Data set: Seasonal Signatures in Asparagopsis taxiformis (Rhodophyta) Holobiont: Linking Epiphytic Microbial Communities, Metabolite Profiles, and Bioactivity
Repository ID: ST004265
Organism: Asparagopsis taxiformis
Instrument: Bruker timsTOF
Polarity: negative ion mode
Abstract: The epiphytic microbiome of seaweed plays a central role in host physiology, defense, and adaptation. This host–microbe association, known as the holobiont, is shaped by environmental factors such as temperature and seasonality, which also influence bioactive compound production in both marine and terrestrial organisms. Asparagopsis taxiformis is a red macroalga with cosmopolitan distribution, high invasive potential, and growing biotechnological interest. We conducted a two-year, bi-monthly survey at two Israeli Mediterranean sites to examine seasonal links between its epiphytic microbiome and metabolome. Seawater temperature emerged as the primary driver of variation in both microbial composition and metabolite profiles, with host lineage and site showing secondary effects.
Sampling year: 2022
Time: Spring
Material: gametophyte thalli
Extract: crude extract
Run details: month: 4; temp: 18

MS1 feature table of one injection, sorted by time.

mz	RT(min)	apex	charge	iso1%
405.0369	11.02	3.4e3	-	-
679.4493	11.02	3.2e3	-	-
525.3105	11.02	3.1e3	-	-
367.1620	11.02	3.0e3	-	-
332.2891	11.02	2.9e3	-	-
833.6770	11.02	2.8e3	-	-
510.2630	11.02	2.7e3	-	-
391.0210	11.02	2.2e3	-	-
703.3004	11.02	1.6e3	-	-
666.3026	11.02	1.6e3	-	-
671.3505	11.02	1.6e3	-	-
718.6080	11.02	1.6e3	-	-
1012.5584	11.02	1.4e3	-	-
733.4361	11.02	1.3e3	-	-
531.4700	11.02	1.3e3	-	-
132.9236	11.02	1.3e3	-	-
295.2645	11.02	1.3e3	-	-
196.8428	11.06	2.7e3	-	-
735.5268	11.06	2.4e3	1	72
1026.5733	11.06	1.9e3	-	-
582.3587	11.06	1.8e3	-	-
718.5757	11.06	1.5e3	-	-
325.1844	11.06	1.4e3	-	-
688.4663	11.06	1.4e3	-	-
780.5780	11.06	1.3e3	-	-
141.0171	11.09	4.3e3	-	-
114.9493	11.09	2.4e3	-	-
172.8431	11.09	2.2e3	-	-
486.2732	11.09	1.7e3	-	-
689.0508	11.09	1.4e3	-	-
381.3740	11.09	1.4e3	-	-
689.0111	11.09	1.3e3	-	-
721.3011	11.09	1.3e3	-	-
299.0448	11.11	4.0e3	-	-
154.9474	11.11	3.2e3	-	-
674.2896	11.11	2.5e3	-	-
719.4693	11.11	2.1e3	-	-
131.9445	11.11	2.1e3	-	-
693.4518	11.11	1.9e3	-	-
145.0327	11.11	1.7e3	-	-
171.1027	11.11	1.4e3	-	-
277.1824	11.11	1.3e3	-	-
625.5051	11.11	1.3e3	-	-
688.1919	11.11	1.2e3	-	-
759.5091	11.14	5.4e3	1	71
127.0014	11.14	2.8e3	-	-
759.4671	11.14	2.7e3	-	-
1029.3994	11.14	1.6e3	-	-
292.8920	11.14	1.6e3	-	-
688.4241	11.14	1.3e3	-	-
578.4796	11.16	3.5e3	-	-
403.3250	11.16	3.4e3	-	-
709.4898	11.16	2.6e3	1	53
1043.4147	11.16	2.5e3	-	-
692.5793	11.16	2.2e3	-	-
1019.3703	11.16	2.2e3	-	-
411.3843	11.16	2.0e3	-	-
659.4300	11.16	1.7e3	-	-
1021.3686	11.16	1.5e3	-	-
101.9245	11.16	1.5e3	-	-
661.5785	11.16	1.1e3	-	-
364.3227	11.19	5.0e3	-	-
101.9337	11.19	3.6e3	-	-
357.2459	11.19	1.4e3	-	-
688.2638	11.19	1.4e3	-	-
115.9208	11.21	5.2e3	-	-
711.5610	11.21	2.9e3	-	-
292.8920	11.21	1.6e3	-	-
588.4043	11.23	2.4e3	-	-
239.0939	11.23	2.0e3	-	-
572.4328	11.26	2.3e3	-	-
570.2448	11.28	2.9e3	-	-
683.3371	11.28	2.2e3	-	-
581.4349	11.31	2.8e3	-	-
787.5510	11.34	2.5e3	-	-
363.3271	11.34	2.1e3	-	-
221.1548	11.36	1.9e3	-	-
456.2700	11.36	1.5e3	-	-
560.2781	11.36	1.3e3	-	-
672.2738	11.39	5.0e3	1	30
556.3018	11.39	4.8e3	1	41
305.0039	11.39	4.1e3	-	-
405.0371	11.39	4.1e3	-	-
332.2964	11.39	3.1e3	-	-
345.0167	11.39	2.9e3	-	-
807.5259	11.39	2.6e3	-	-
536.2948	11.39	2.4e3	-	-
793.5117	11.39	2.1e3	-	-
618.3025	11.39	1.8e3	-	-
719.4862	11.39	1.7e3	-	-
391.0214	11.41	4.6e3	-	-
566.4788	11.46	4.5e3	1	33
220.1472	11.46	3.0e3	-	-
650.5001	11.46	2.3e3	-	-
664.5152	11.46	2.2e3	-	-
655.4224	11.46	2.2e3	-	-
461.3631	11.47	2.8e3	-	-
643.4611	11.47	2.2e3	-	-
695.4272	11.49	4.9e3	1	44
937.5892	11.51	2.7e3	1	60
1055.5240	11.51	1.4e3	-	-
973.5658	11.53	5.1e3	1	62
356.8483	11.53	2.9e3	-	-
376.8560	11.54	2.1e3	-	-
239.9118	11.54	2.1e3	-	-
316.8896	11.54	1.3e3	-	-
237.9159	11.56	2.4e3	-	-
546.4533	11.56	1.7e3	-	-
378.8523	11.58	2.4e3	-	-
234.9210	11.61	1.9e3	-	-
440.8143	11.63	1.6e3	-	-
465.3128	11.63	1.3e3	-	-
119.9244	11.65	4.8e3	-	-
176.9494	11.65	3.3e3	-	-
411.2576	11.65	2.0e3	-	-
174.9537	11.65	1.6e3	-	-
321.8802	11.65	1.4e3	-	-
320.8810	11.68	5.0e3	-	-
100.9678	11.68	4.4e3	-	-
240.9081	11.68	4.4e3	-	-
384.8374	11.68	3.6e3	-	-
322.8772	11.68	2.8e3	-	-
298.8788	11.68	2.7e3	-	-
156.9434	11.68	2.1e3	-	-
123.9691	11.68	2.0e3	-	-
319.8845	11.68	1.5e3	-	-
124.9664	11.68	1.4e3	-	-
442.8104	11.68	1.3e3	-	-
360.8395	11.70	4.7e3	-	-
382.8420	11.70	3.1e3	-	-
279.8710	11.70	2.6e3	-	-
217.8542	11.70	2.2e3	-	-
500.7789	11.70	2.2e3	-	-
466.8046	11.70	2.2e3	-	-
202.8905	11.70	2.2e3	-	-
305.0318	11.70	1.8e3	-	-
511.1821	11.73	4.2e3	1	53
300.8748	11.73	3.7e3	-	-
420.9720	11.73	2.8e3	-	-
242.9038	11.73	2.0e3	-	-
160.9348	11.73	2.0e3	-	-
380.8480	11.73	1.3e3	-	-
416.8143	11.75	4.8e3	1	29
438.8172	11.75	2.5e3	-	-
420.8069	11.75	1.8e3	-	-
227.8308	11.75	1.6e3	-	-
358.8444	11.75	1.6e3	-	-
340.8335	11.75	1.5e3	-	-
137.8919	11.77	4.1e3	-	-
436.8209	11.77	4.0e3	-	-
280.8672	11.77	2.2e3	-	-
174.8872	11.78	3.9e3	-	-
256.8469	11.78	3.6e3	-	-
180.8422	11.78	1.9e3	-	-
178.8445	11.78	1.7e3	-	-
199.8974	11.78	1.6e3	-	-
354.8535	11.86	3.9e3	-	-
134.9733	11.86	1.6e3	-	-
196.8693	11.87	2.6e3	-	-
188.9055	11.87	1.7e3	-	-
274.8802	11.91	4.5e3	-	-
116.9725	11.91	1.6e3	-	-
248.8955	11.91	1.6e3	-	-
352.8604	11.93	5.1e3	-	-
246.8983	11.93	4.9e3	-	-
180.9264	11.93	2.3e3	-	-
286.8910	11.95	3.7e3	-	-
118.9519	11.97	2.2e3	-	-
302.8345	11.97	1.3e3	-	-
475.1786	11.98	1.7e3	-	-
340.7989	11.98	1.5e3	-	-
288.8888	11.98	1.5e3	-	-
342.8263	11.98	1.4e3	-	-
392.8552	12.00	3.2e3	-	-
239.8711	12.00	2.4e3	-	-
458.8272	12.00	1.9e3	-	-
238.8704	12.02	3.6e3	-	-
237.8715	12.02	3.5e3	-	-
429.2135	12.02	2.0e3	-	-
234.8724	12.04	2.9e3	-	-
242.8738	12.04	2.2e3	-	-
236.8702	12.04	2.2e3	-	-
156.8950	12.04	1.7e3	-	-
162.8934	12.06	2.6e3	-	-
160.8926	12.06	2.2e3	-	-
159.8939	12.06	2.1e3	-	-
161.8940	12.06	1.4e3	-	-
164.8959	12.08	1.4e3	-	-
284.8677	12.10	4.9e3	-	-
394.8523	12.10	1.4e3	-	-
176.8955	12.14	5.4e3	-	-
273.8838	12.16	1.7e3	-	-
496.7961	12.18	2.7e3	-	-
824.7247	12.18	2.2e3	-	-
403.8221	12.18	1.7e3	-	-
540.8202	12.18	1.5e3	-	-
428.8610	12.18	1.5e3	-	-
184.9683	12.18	1.4e3	-	-
546.8251	12.19	3.5e3	-	-
350.8701	12.19	3.5e3	-	-
300.8108	12.19	1.3e3	-	-
138.9105	12.21	5.2e3	-	-
144.9755	12.21	5.1e3	-	-
416.8421	12.21	3.4e3	-	-
375.8544	12.21	2.9e3	-	-
367.8830	12.21	2.8e3	-	-
310.8783	12.21	2.2e3	-	-
192.9117	12.23	2.8e3	-	-
434.8551	12.23	2.0e3	-	-
423.8183	12.23	1.6e3	-	-
474.8480	12.23	1.5e3	-	-
580.8129	12.23	1.4e3	-	-
244.9063	12.24	2.1e3	-	-
395.8511	12.24	1.6e3	-	-
668.7324	12.24	1.4e3	-	-
456.8038	12.26	5.3e3	-	-
141.0169	12.26	4.5e3	-	-
390.8317	12.26	4.3e3	-	-
347.8870	12.26	4.2e3	-	-
376.9070	12.26	2.7e3	-	-
416.8996	12.26	2.5e3	-	-
310.9353	12.26	2.2e3	-	-
718.7608	12.26	1.7e3	-	-
428.8368	12.26	1.5e3	-	-
140.9782	12.28	3.4e3	-	-
562.7682	12.28	2.0e3	-	-
522.8064	12.28	1.7e3	-	-
562.7995	12.28	1.6e3	-	-
350.8395	12.30	4.8e3	-	-
162.9602	12.30	3.7e3	-	-
456.8348	12.30	2.5e3	-	-
368.8489	12.30	1.8e3	-	-
602.7606	12.30	1.3e3	-	-
245.8756	12.30	1.3e3	-	-
246.9428	12.31	2.2e3	-	-
436.8443	12.31	1.8e3	-	-
220.9145	12.31	1.5e3	-	-
384.8763	12.31	1.4e3	-	-
100.9858	12.36	5.4e3	-	-
270.9430	12.36	1.9e3	-	-
304.9015	12.42	1.2e3	-	-
184.9685	12.43	1.2e3	-	-
166.9576	12.45	1.3e3	-	-
564.7916	12.45	1.2e3	-	-
204.9708	12.52	1.8e3	-	-
370.8731	12.54	2.4e3	-	-
134.9733	12.54	1.4e3	-	-
118.9519	12.55	1.6e3	-	-
264.9087	12.69	2.0e3	-	-
224.9161	12.83	2.1e3	-	-
158.9436	12.83	1.4e3	-	-
134.9732	13.07	1.2e3	-	-
370.8719	13.12	1.2e3	-	-
255.2334	13.19	1.6e3	-	-
201.0257	13.27	1.9e3	-	-
718.3154	13.31	1.1e3	-	-
217.0034	13.38	3.0e3	-	-
246.9302	13.44	1.2e3	-	-
288.8880	13.48	1.4e3	-	-
328.8801	13.50	3.3e3	-	-
376.9070	13.51	1.3e3	-	-
434.8456	13.53	1.8e3	-	-
394.8512	13.55	3.0e3	-	-
270.9427	13.55	1.5e3	-	-
456.8349	13.55	1.5e3	-	-
500.8151	13.57	1.4e3	-	-
255.2338	13.57	1.2e3	-	-
310.8781	13.59	2.3e3	-	-
244.9062	13.60	2.4e3	-	-
506.8323	13.60	2.0e3	-	-
246.9423	13.60	1.1e3	-	-
284.8676	13.62	3.6e3	-	-
416.8420	13.62	1.8e3	-	-
310.9355	13.62	1.3e3	-	-
220.9139	13.64	1.5e3	-	-
350.8702	13.68	2.2e3	-	-
299.0443	13.70	3.9e3	-	-
144.9649	13.70	3.9e3	-	-
321.0809	13.70	2.0e3	-	-
512.9805	13.70	1.8e3	-	-
343.0629	13.70	1.6e3	-	-
166.9574	13.70	1.6e3	-	-
301.0523	13.72	4.8e3	-	-
339.0036	13.72	4.5e3	-	-
407.0165	13.72	2.3e3	-	-
220.1472	13.74	5.0e3	-	-
315.1580	13.74	4.2e3	-	-
456.8038	13.82	2.0e3	-	-
222.9153	13.84	3.1e3	-	-
390.8317	13.84	2.3e3	-	-
161.1003	13.84	1.9e3	-	-
237.0991	13.84	1.6e3	-	-
204.9134	13.86	2.8e3	-	-
288.8876	13.86	1.4e3	-	-
352.8628	13.87	1.9e3	-	-
261.0260	13.87	1.8e3	-	-
286.8908	13.89	2.1e3	-	-
300.8103	13.91	1.9e3	-	-
277.1847	13.93	5.2e3	-	-
350.8394	13.93	3.3e3	-	-
292.1923	13.95	3.1e3	-	-
156.9212	13.97	5.0e3	-	-
291.2003	13.98	3.3e3	-	-
206.1550	13.98	2.9e3	-	-
311.1690	14.02	2.3e3	-	-
158.9394	14.02	1.5e3	-	-
212.0753	14.02	1.2e3	-	-
305.2151	14.05	2.4e3	-	-
325.1844	14.09	2.8e3	-	-
246.8983	14.09	2.8e3	-	-
271.2286	14.09	1.3e3	-	-
180.9262	14.10	1.6e3	-	-
260.8497	14.14	1.1e3	-	-
221.0673	14.16	1.6e3	-	-
196.8693	14.18	2.1e3	-	-
216.8540	14.21	3.5e3	-	-
473.2825	14.23	3.1e3	-	-
327.1799	14.26	1.4e3	-	-
256.8469	14.28	2.8e3	-	-
115.9209	14.28	1.4e3	-	-
199.1704	14.30	3.7e3	-	-
339.2365	14.30	1.3e3	-	-
383.1752	14.32	1.4e3	-	-
409.2649	14.33	3.2e3	-	-
421.1489	14.33	1.9e3	-	-
419.1517	14.35	2.9e3	-	-
489.2694	14.35	1.2e3	-	-
130.9443	14.37	1.6e3	-	-
343.2677	14.39	1.8e3	-	-
534.3537	14.39	1.5e3	-	-
642.5753	14.40	2.8e3	-	-
449.2942	14.40	1.8e3	-	-
443.1418	14.40	1.8e3	-	-
587.3399	14.40	1.4e3	-	-
345.2825	14.40	1.2e3	-	-
429.2473	14.42	2.4e3	-	-
703.5962	14.42	2.2e3	-	-
469.2386	14.42	1.3e3	-	-
510.3643	14.44	3.2e3	-	-
453.2708	14.44	2.2e3	-	-
174.8873	14.45	3.9e3	-	-
687.5779	14.45	3.9e3	-	-
533.3516	14.45	3.0e3	-	-
465.2245	14.45	2.1e3	-	-
312.2913	14.45	1.9e3	-	-
467.2309	14.47	2.7e3	1	46
351.3272	14.47	2.4e3	-	-
240.0790	14.47	1.6e3	-	-
520.3934	14.47	1.6e3	-	-
100.9337	14.49	4.0e3	-	-
511.3596	14.49	3.5e3	1	38
154.9473	14.49	2.5e3	-	-
213.1863	14.49	2.4e3	-	-
617.4822	14.49	2.1e3	-	-
679.5481	14.51	4.9e3	1	52
330.2911	14.51	4.2e3	-	-
307.1957	14.51	2.5e3	-	-
534.4088	14.52	3.4e3	-	-
688.5813	14.52	2.2e3	-	-
375.2936	14.54	3.0e3	-	-
135.8948	14.54	2.4e3	-	-
686.3088	14.54	1.7e3	-	-
718.3147	14.56	4.2e3	1	34
519.3909	14.56	3.7e3	-	-
700.3240	14.56	3.4e3	-	-
678.5521	14.57	5.0e3	-	-
475.3865	14.57	1.9e3	-	-
299.0446	14.57	1.6e3	-	-
535.4071	14.57	1.4e3	-	-
176.8839	14.57	1.3e3	-	-
198.8967	14.59	2.1e3	-	-
883.5558	14.59	1.6e3	-	-
236.9163	14.63	2.6e3	-	-
239.2019	14.65	3.3e3	-	-
221.0671	14.65	1.7e3	-	-
158.9390	14.65	1.4e3	-	-
172.9580	14.66	2.6e3	-	-
200.8920	14.66	1.5e3	-	-
690.2836	14.68	2.3e3	-	-
238.9124	14.68	1.5e3	-	-
276.8749	14.72	3.2e3	-	-
